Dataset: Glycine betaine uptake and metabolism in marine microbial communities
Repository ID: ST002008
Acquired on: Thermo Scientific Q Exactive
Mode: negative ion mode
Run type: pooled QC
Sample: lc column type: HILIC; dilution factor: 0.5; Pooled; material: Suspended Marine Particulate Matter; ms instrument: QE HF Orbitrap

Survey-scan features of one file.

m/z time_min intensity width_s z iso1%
188.9539 12.30 1.7e5 22 - -
122.9665 12.30 1.0e5 9 - -
60.8695 12.32 6.5e5 7 - -
60.9738 12.32 1.5e5 8 - -
147.0290 12.33 3.1e5 14 - -
101.0233 12.33 1.5e5 16 - -
61.0359 12.35 2.8e5 17 - -
60.9788 12.35 2.5e5 9 - -
162.9593 12.35 1.5e5 24 - -
171.1383 12.40 1.3e5 34 - -
256.9111 12.44 1.4e5 14 - -
112.9981 12.44 1.2e5 8 - -
65.0134 12.46 7.3e5 10 - -
92.0242 12.46 7.1e5 9 - -
136.0507 12.46 5.7e5 16 - -
148.0508 12.46 5.6e5 11 - -
82.0287 12.46 4.4e5 4 - -
111.0553 12.46 3.3e5 4 - -
107.0433 12.46 3.3e5 14 - -
108.0192 12.46 2.8e5 8 - -
114.0185 12.46 2.5e5 14 - -
227.9748 12.46 2.4e5 16 - -
138.0663 12.46 2.3e5 10 - -
304.9209 12.46 1.1e5 7 - -
61.0040 12.48 2.4e5 42 - -
122.0349 12.51 4.9e5 16 - -
61.0100 12.51 1.9e5 13 - -
181.0138 12.51 1.7e5 7 - -
171.0057 12.51 1.5e5 12 - -
213.0736 12.51 1.4e5 6 - -
198.9556 12.52 1.2e5 13 - -
101.0345 12.52 9.9e4 4 - -
120.0557 12.54 6.0e5 10 - -
90.0086 12.54 4.0e5 6 - -
246.9300 12.54 2.4e5 70 - -
184.0624 12.54 1.2e5 7 - -
188.9539 12.55 1.9e5 28 - -
228.9319 12.55 1.6e5 7 - -
210.0591 12.55 1.4e5 21 - -
338.8967 12.55 1.0e5 10 - -
121.0509 12.57 6.2e5 11 - -
105.0447 12.57 6.2e5 6 - -
118.0400 12.57 6.1e5 10 - -
131.0353 12.57 6.1e5 18 - -
171.0669 12.57 5.3e5 14 - -
157.0512 12.57 5.0e5 17 - -
130.0401 12.57 5.0e5 14 - -
133.0510 12.57 4.8e5 10 - -
159.0669 12.57 3.9e5 9 - -
186.0780 12.57 3.9e5 11 - -
150.0665 12.57 3.6e5 16 - -
177.0775 12.57 3.1e5 10 - -
162.0665 12.57 2.7e5 14 - -
124.0506 12.57 2.7e5 14 - -
272.9245 12.60 1.6e5 30 - -
222.9147 12.60 1.4e5 26 - -
101.0233 12.62 1.4e5 26 - -
98.9656 12.62 1.3e5 6 - -
61.0358 12.65 3.1e5 15 - -
162.9593 12.65 1.3e5 28 - -
186.0780 12.68 2.3e5 5 - -
134.9810 12.68 1.3e5 25 - -
121.0285 12.70 3.9e5 14 - -
60.9569 12.70 2.9e5 28 - -
114.9352 12.70 1.9e5 132 - -
61.0096 12.70 1.9e5 10 - -
206.9521 12.70 1.5e5 36 - -
375.1316 12.73 1.5e5 9 - -
105.9348 12.74 1.1e5 6 - -
103.0025 12.76 4.2e5 14 - -
256.9468 12.76 1.3e5 8 - -
95.9790 12.76 1.3e5 37 - -
61.0268 12.78 3.2e5 8 - -
352.1464 12.78 2.5e5 14 - -
100.0393 12.78 1.0e5 9 - -
163.0617 12.79 4.6e5 5 - -
159.0668 12.79 2.9e5 11 - -
107.0433 12.79 2.6e5 14 - -
60.9783 12.79 2.2e5 36 - -
147.0668 12.79 2.1e5 11 - -
189.0774 12.79 2.1e5 12 - -
98.9657 12.79 1.3e5 13 - -
60.8695 12.81 7.0e5 23 - -
227.9744 12.82 1.9e5 6 - -
96.9589 12.82 1.4e5 11 - -
61.0268 12.84 3.3e5 5 - -
256.9112 12.84 1.5e5 12 - -
175.0620 12.85 1.7e5 6 - -
133.0133 12.87 6.9e5 12 - -
265.9103 12.89 1.4e5 21 - -
210.0590 12.89 1.3e5 8 - -
61.0036 12.90 4.2e5 11 - -
61.0269 12.90 3.4e5 7 - -
87.0188 12.90 1.5e5 75 - -
304.9206 12.90 1.3e5 8 - -
206.9521 12.95 2.0e5 8 - -
190.9744 12.95 1.6e5 36 - -
248.9223 13.00 1.8e5 7 - -
76.9688 13.00 1.5e5 51 - -
272.9245 13.00 1.1e5 9 - -
100.9845 13.01 3.4e5 52 - -
131.0354 13.06 5.1e5 10 - -
60.9784 13.06 3.0e5 29 - -
162.0665 13.06 2.3e5 8 - -
98.9657 13.06 1.5e5 8 - -
145.0511 13.08 7.4e5 6 - -
61.0270 13.08 3.6e5 10 - -
92.0494 13.08 2.2e5 40 - -
148.0508 13.09 5.7e5 5 - -
157.0511 13.09 5.0e5 8 - -
111.0553 13.09 2.8e5 10 - -
189.0775 13.09 2.3e5 13 - -
146.0715 13.09 2.0e5 9 - -
280.9058 13.11 2.3e5 89 - -
227.9712 13.11 2.2e5 27 - -
214.9335 13.11 1.9e5 20 - -
222.9147 13.11 1.6e5 39 - -
239.9233 13.12 1.9e5 11 - -
162.9593 13.14 9.7e4 7 - -
103.9978 13.15 2.4e5 37 - -
61.9983 13.15 2.1e5 10 - -
214.0804 13.15 1.8e5 62 - -
61.0096 13.17 1.9e5 34 - -
60.8695 13.19 6.9e5 26 - -
144.0557 13.20 1.8e5 12 - -
61.0269 13.22 2.9e5 23 - -
117.0183 13.22 1.3e5 16 - -
100.0393 13.23 1.5e5 13 - -
133.9841 13.23 1.3e5 9 - -
198.9557 13.23 1.1e5 7 - -
141.0005 13.25 1.5e5 12 - -
148.9610 13.27 3.2e5 91 - -
227.9730 13.27 2.2e5 11 - -
149.0459 13.27 1.5e5 6 - -
188.9539 13.28 2.0e5 21 - -
61.0099 13.30 2.4e5 32 - -
138.0188 13.31 1.8e5 39 - -
61.0175 13.34 3.6e5 21 - -
256.9467 13.34 1.6e5 8 - -
121.0509 13.36 5.1e5 9 - -
118.0400 13.36 4.6e5 8 - -
105.0447 13.36 4.3e5 12 - -
60.9735 13.36 2.7e5 8 - -
198.0781 13.36 2.0e5 15 - -
189.0776 13.36 1.9e5 8 - -
173.0461 13.36 1.9e5 8 - -
322.9189 13.36 1.5e5 7 - -
162.9592 13.36 1.4e5 30 - -
88.0028 13.36 1.3e5 7 - -
171.0669 13.38 4.9e5 6 - -
130.0401 13.38 4.8e5 6 - -
133.0510 13.38 3.2e5 11 - -
272.9244 13.38 1.5e5 6 - -
134.9810 13.38 1.4e5 35 - -
68.0130 13.39 7.4e5 7 - -
92.0242 13.39 7.0e5 7 - -
148.0508 13.39 6.4e5 6 - -
136.0506 13.39 6.1e5 8 - -
163.0618 13.39 5.6e5 10 - -
82.0286 13.39 5.2e5 11 - -
159.0669 13.39 4.7e5 6 - -
122.0349 13.39 4.5e5 5 - -
95.0240 13.39 3.8e5 6 - -
186.0780 13.39 3.6e5 10 - -
138.0662 13.39 3.1e5 6 - -
107.0240 13.39 3.0e5 16 - -
110.0348 13.39 2.9e5 15 - -
177.0776 13.39 2.8e5 6 - -
175.0620 13.39 2.7e5 12 - -
147.0667 13.39 2.5e5 15 - -
121.0397 13.39 2.0e5 6 - -
137.0348 13.39 1.6e5 12 - -
111.0189 13.39 1.2e5 10 - -
171.9906 13.41 2.4e5 9 - -
214.9336 13.41 1.8e5 17 - -
61.0359 13.42 3.1e5 28 - -
72.0079 13.42 2.0e5 42 - -
75.9934 13.44 2.9e5 49 - -
132.9834 13.46 4.0e5 99 - -
105.9349 13.49 1.3e5 30 - -
346.8763 13.49 1.1e5 11 - -
198.9556 13.50 1.2e5 14 - -
256.9110 13.52 1.4e5 10 - -
188.9539 13.52 1.4e5 9 - -
98.9657 13.52 1.3e5 11 - -
68.0130 13.53 6.9e5 6 - -
92.0243 13.53 5.5e5 4 - -
122.0350 13.53 4.7e5 5 - -
136.0507 13.53 4.6e5 4 - -
99.0189 13.53 3.4e5 6 - -
172.9762 13.53 2.7e5 55 - -
265.9106 13.55 1.3e5 12 - -
206.9522 13.55 1.2e5 10 - -
171.1384 13.58 1.3e5 26 - -
61.0103 13.60 1.7e5 6 - -
61.0175 13.62 3.7e5 5 - -
60.9785 13.62 2.6e5 18 - -
61.0038 13.65 4.2e5 14 - -
60.9567 13.65 3.1e5 31 - -
162.0665 13.65 2.7e5 10 - -
177.0775 13.65 1.9e5 14 - -
61.0275 13.66 2.3e5 6 - -
242.9044 13.66 1.4e5 9 - -
176.9319 13.70 2.7e5 11 - -
101.0233 13.70 1.8e5 13 - -
367.0359 13.71 2.0e5 5 - -
158.9337 13.71 1.4e5 11 - -
76.9902 13.73 2.5e5 10 - -
145.0511 13.74 7.0e5 5 - -
65.0133 13.74 6.7e5 5 - -
68.0130 13.74 6.3e5 5 - -
92.0242 13.74 5.5e5 6 - -
136.0506 13.74 5.5e5 5 - -
130.0401 13.74 4.1e5 14 - -
122.0349 13.74 3.8e5 6 - -
107.0240 13.74 3.5e5 5 - -
95.0239 13.74 3.0e5 4 - -
110.0348 13.74 2.9e5 8 - -
111.0553 13.74 2.6e5 4 - -
97.0396 13.74 2.5e5 10 - -
124.0506 13.74 2.3e5 4 - -
93.0082 13.74 2.0e5 8 - -
96.0079 13.74 1.1e5 10 - -
131.0354 13.76 5.9e5 11 - -
120.0557 13.76 4.0e5 7 - -
150.0664 13.76 2.8e5 11 - -
147.0668 13.76 1.9e5 12 - -
161.0458 13.76 1.3e5 10 - -
137.0347 13.78 1.3e5 9 - -
238.8789 13.78 1.2e5 6 - -
61.0087 13.82 2.0e5 5 - -
92.0494 13.82 1.6e5 8 - -
103.9978 13.85 4.5e5 36 - -
87.0188 13.85 1.5e5 43 - -
72.0079 13.87 2.2e5 22 - -
215.0739 13.88 2.3e5 15 - -
174.9368 13.90 3.5e5 20 - -
105.9349 13.90 1.7e5 17 - -
97.2050 13.92 6.6e5 14 - -
96.7138 13.92 6.4e5 14 - -
217.8974 13.93 2.4e5 11 - -
232.8744 13.95 5.2e5 17 - -
218.9050 13.95 3.4e5 12 - -
198.9272 13.95 3.1e5 6 - -
73.0283 13.95 2.9e5 227 - -
74.0235 13.95 2.7e5 22 - -
205.1594 13.95 2.3e5 38 - -
198.9187 13.95 2.1e5 8 - -
152.9168 13.96 7.5e5 23 - -
292.8954 13.96 6.2e5 10 - -
138.9368 13.96 3.5e5 19 - -
218.8938 13.96 3.2e5 14 - -
61.9982 13.96 2.1e5 8 - -
123.9010 13.96 1.9e5 32 - -
314.8770 13.98 4.7e5 11 - -
96.8698 13.98 2.5e5 11 - -
88.0029 13.98 2.5e5 14 - -
227.9710 14.00 3.7e5 25 - -
213.0730 14.00 2.4e5 12 - -
60.9569 14.04 3.7e5 16 - -
101.0597 14.04 2.8e5 25 - -
72.0079 14.04 2.1e5 16 - -
114.0186 14.04 1.8e5 5 - -
130.0401 14.06 6.9e5 8 - -
92.0242 14.06 6.5e5 5 - -
131.0353 14.06 6.5e5 9 - -
105.0447 14.06 6.1e5 7 - -
148.0507 14.06 5.7e5 11 - -
163.0618 14.06 5.7e5 9 - -
136.0507 14.06 5.6e5 9 - -
121.0509 14.06 5.6e5 11 - -
171.0669 14.06 5.6e5 6 - -
118.0400 14.06 5.5e5 5 - -
122.0349 14.06 5.3e5 4 - -
124.0506 14.06 3.7e5 6 - -
123.0553 14.06 3.7e5 7 - -
186.0780 14.06 3.4e5 11 - -
110.0349 14.06 2.6e5 7 - -
210.0590 14.06 2.5e5 15 - -
177.0777 14.06 1.7e5 21 - -
226.0542 14.08 4.3e5 73 - -
114.9352 14.09 2.1e5 54 - -
434.8141 14.09 1.9e5 9 - -
249.9704 14.09 1.6e5 22 - -
92.0495 14.11 1.4e5 5 - -
60.9733 14.14 2.0e5 33 - -
60.8696 14.16 6.3e5 13 - -
196.8850 14.17 2.3e5 15 - -
336.8595 14.21 1.9e5 9 - -
85.0284 14.22 1.1e5 15 - -
165.0187 14.24 2.1e5 51 - -
100.0393 14.24 1.7e5 9 - -
114.0186 14.24 1.7e5 23 - -
149.0084 14.24 1.4e5 8 - -
60.9801 14.25 4.2e5 24 - -
112.9982 14.25 1.6e5 12 - -
166.0537 14.25 1.5e5 27 - -
61.0270 14.27 3.6e5 44 - -
88.0392 14.27 1.3e5 8 - -
129.0912 14.27 1.1e5 11 - -
92.0495 14.29 2.2e5 44 - -
176.9321 14.29 2.0e5 20 - -
171.1385 14.29 1.4e5 13 - -
242.9043 14.29 1.3e5 6 - -
134.0351 14.30 4.2e5 8 - -
90.0087 14.30 2.7e5 9 - -
198.0782 14.30 2.2e5 15 - -
61.0065 14.30 1.9e5 8 - -
144.0559 14.30 1.9e5 9 - -
160.0510 14.30 1.8e5 7 - -
101.0234 14.32 1.1e5 11 - -
60.9745 14.33 1.5e5 10 - -
128.9670 14.33 9.9e4 13 - -
65.0133 14.37 7.7e5 6 - -
66.0086 14.37 4.2e5 11 - -
61.0270 14.37 3.3e5 18 - -
108.0193 14.37 3.0e5 13 - -
110.0349 14.37 1.8e5 17 - -
98.9657 14.37 1.5e5 13 - -
227.9712 14.40 2.1e5 17 - -
199.1701 14.43 1.2e5 9 - -
120.0557 14.45 6.3e5 5 - -
131.0354 14.45 6.2e5 5 - -
134.0351 14.45 3.5e5 7 - -
90.0086 14.45 3.0e5 6 - -
135.9442 14.45 1.8e5 53 - -
222.9148 14.45 1.3e5 12 - -
105.0447 14.46 5.2e5 6 - -
189.0776 14.46 1.7e5 5 - -
60.8695 14.48 6.2e5 10 - -
148.0508 14.48 5.9e5 6 - -
157.0512 14.48 4.8e5 8 - -
61.0173 14.48 3.2e5 8 - -
175.0619 14.48 3.1e5 6 - -
107.0240 14.48 2.1e5 5 - -
138.0188 14.51 1.7e5 59 - -
265.9104 14.51 1.3e5 10 - -
100.0394 14.51 1.1e5 9 - -
322.9187 14.51 1.1e5 8 - -
101.0345 14.51 9.6e4 11 - -
249.9704 14.52 1.9e5 56 - -
339.9047 14.54 1.9e5 56 - -
61.0055 14.56 4.0e5 11 - -
61.0038 14.57 3.0e5 15 - -
115.0390 14.57 1.6e5 70 - -
112.9982 14.57 1.4e5 24 - -
80.0106 14.59 1.8e5 106 - -
272.9248 14.60 1.1e5 7 - -
61.0268 14.65 3.1e5 12 - -
88.0029 14.65 1.5e5 22 - -
95.0240 14.67 7.8e5 7 - -
121.0509 14.67 7.2e5 9 - -
124.0507 14.67 7.1e5 7 - -
123.0554 14.67 7.0e5 4 - -
105.0447 14.67 7.0e5 9 - -
175.0619 14.67 7.0e5 6 - -
110.0349 14.67 7.0e5 4 - -
65.9972 14.67 6.8e5 8 - -
157.0512 14.67 6.7e5 4 - -
81.0446 14.67 6.7e5 4 - -
171.0669 14.67 6.6e5 5 - -
150.0665 14.67 6.5e5 4 - -
159.0669 14.67 6.3e5 10 - -
186.0781 14.67 6.1e5 7 - -
107.0240 14.67 6.0e5 4 - -
189.0777 14.67 5.9e5 7 - -
133.0510 14.67 5.7e5 8 - -
98.0237 14.67 5.5e5 22 - -
111.0553 14.67 5.4e5 8 - -
138.0664 14.67 5.3e5 7 - -
86.0236 14.67 5.1e5 30 - -
97.0396 14.67 5.1e5 11 - -
149.0461 14.67 5.1e5 8 - -
177.0777 14.67 5.0e5 7 - -
162.0665 14.67 4.9e5 6 - -
99.0189 14.67 4.6e5 9 - -
108.0193 14.67 4.5e5 8 - -
93.0083 14.67 4.4e5 8 - -
125.0346 14.67 4.4e5 8 - -
121.0397 14.67 4.4e5 8 - -
173.0826 14.67 3.4e5 8 - -
96.0080 14.67 2.7e5 4 - -
198.0781 14.67 2.6e5 20 - -
137.0348 14.67 2.4e5 8 - -
96.0556 14.67 2.2e5 10 - -
172.0623 14.67 2.1e5 8 - -
227.9720 14.67 1.8e5 7 - -
60.9567 14.70 3.3e5 22 - -
117.0185 14.70 1.7e5 15 - -
206.9523 14.75 1.2e5 11 - -
214.0804 14.76 2.1e5 52 - -
210.0592 14.76 1.8e5 68 - -
61.0359 14.78 3.7e5 73 - -
61.0093 14.81 1.5e5 12 - -
60.9787 14.83 2.6e5 29 - -
130.0401 14.84 6.9e5 4 - -
120.0557 14.84 6.8e5 5 - -
90.0086 14.84 5.0e5 5 - -
133.0398 14.84 2.3e5 15 - -
161.0461 14.84 2.0e5 16 - -
